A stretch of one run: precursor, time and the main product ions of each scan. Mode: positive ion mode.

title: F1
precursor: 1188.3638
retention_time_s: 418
peak_mz: [184.074, 744.575, 744.603, 745.601, 760.588, 761.584, 762.595, 769.585, 770.602, 771.611, 772.577, 772.608, 782.567, 783.560, 784.590, 786.584, 786.608, 787.595, 787.620, 788.613, 794.603, 795.606, 796.624, 806.568, 808.587, 810.600, 811.597, 812.595, 812.623, 821.622, 822.621, 828.614, 832.587, 856.551, 856.587, 1188.367]
rel_int: [31, 10, 12, 26, 100, 60, 14, 11, 64, 49, 12, 17, 26, 14, 8, 18, 48, 30, 12, 11, 40, 35, 11, 17, 17, 85, 39, 13, 9, 12, 14, 8, 18, 8, 21, 81]

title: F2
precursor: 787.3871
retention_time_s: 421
peak_mz: [86.098, 125.001, 184.074, 184.963, 185.076, 524.370, 525.373, 785.079]
rel_int: [4, 9, 100, 3, 32, 3, 4, 14]

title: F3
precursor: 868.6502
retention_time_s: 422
peak_mz: [184.073, 810.600, 868.648]
rel_int: [11, 100, 18]

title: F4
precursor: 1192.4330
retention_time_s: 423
peak_mz: [184.074, 786.600, 787.603, 788.607, 789.617, 808.582, 809.584, 810.599, 811.602, 812.610]
rel_int: [10, 100, 88, 28, 3, 5, 6, 48, 46, 14]

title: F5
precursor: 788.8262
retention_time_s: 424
peak_mz: [86.098, 125.000, 184.073, 185.076, 186.078, 525.373, 526.376, 786.073]
rel_int: [3, 7, 100, 55, 29, 2, 2, 14]

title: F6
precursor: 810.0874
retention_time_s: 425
peak_mz: [125.000, 184.074, 626.520, 750.512, 786.602, 787.601, 807.999, 808.581, 810.086]
rel_int: [2, 100, 4, 4, 4, 3, 4, 5, 2]

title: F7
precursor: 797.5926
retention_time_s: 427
peak_mz: [184.073, 185.077, 603.530, 625.515, 656.561, 749.507, 786.598, 787.602, 788.602, 789.605, 790.608, 795.055]
rel_int: [85, 7, 3, 12, 3, 14, 100, 7, 6, 5, 3, 2]

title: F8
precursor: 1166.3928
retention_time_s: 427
peak_mz: [184.073, 758.568, 759.576, 760.584, 761.581, 786.598, 787.603, 788.603]
rel_int: [8, 6, 2, 44, 4, 100, 17, 4]

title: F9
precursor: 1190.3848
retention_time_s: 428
peak_mz: [184.074, 749.507, 760.581, 774.600, 782.569, 786.598, 787.601, 808.579, 809.582, 810.591, 1190.382]
rel_int: [6, 5, 2, 6, 3, 88, 13, 100, 12, 3, 33]

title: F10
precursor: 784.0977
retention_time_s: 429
peak_mz: [184.073, 185.077, 600.503, 603.530, 758.569, 760.590, 761.580, 762.590, 780.546, 781.548, 782.560]
rel_int: [100, 5, 2, 3, 2, 4, 3, 3, 4, 2, 4]

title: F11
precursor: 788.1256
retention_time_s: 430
peak_mz: [86.098, 125.000, 184.073, 185.077, 186.078, 785.074]
rel_int: [2, 4, 100, 21, 2, 3]

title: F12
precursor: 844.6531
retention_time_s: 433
peak_mz: [184.073, 786.597, 844.648]
rel_int: [12, 100, 19]

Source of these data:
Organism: Homo sapiens
Material: fasted plasma
Clinical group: bipolar disorder (type I)
Method: positive mode QTOF
Project: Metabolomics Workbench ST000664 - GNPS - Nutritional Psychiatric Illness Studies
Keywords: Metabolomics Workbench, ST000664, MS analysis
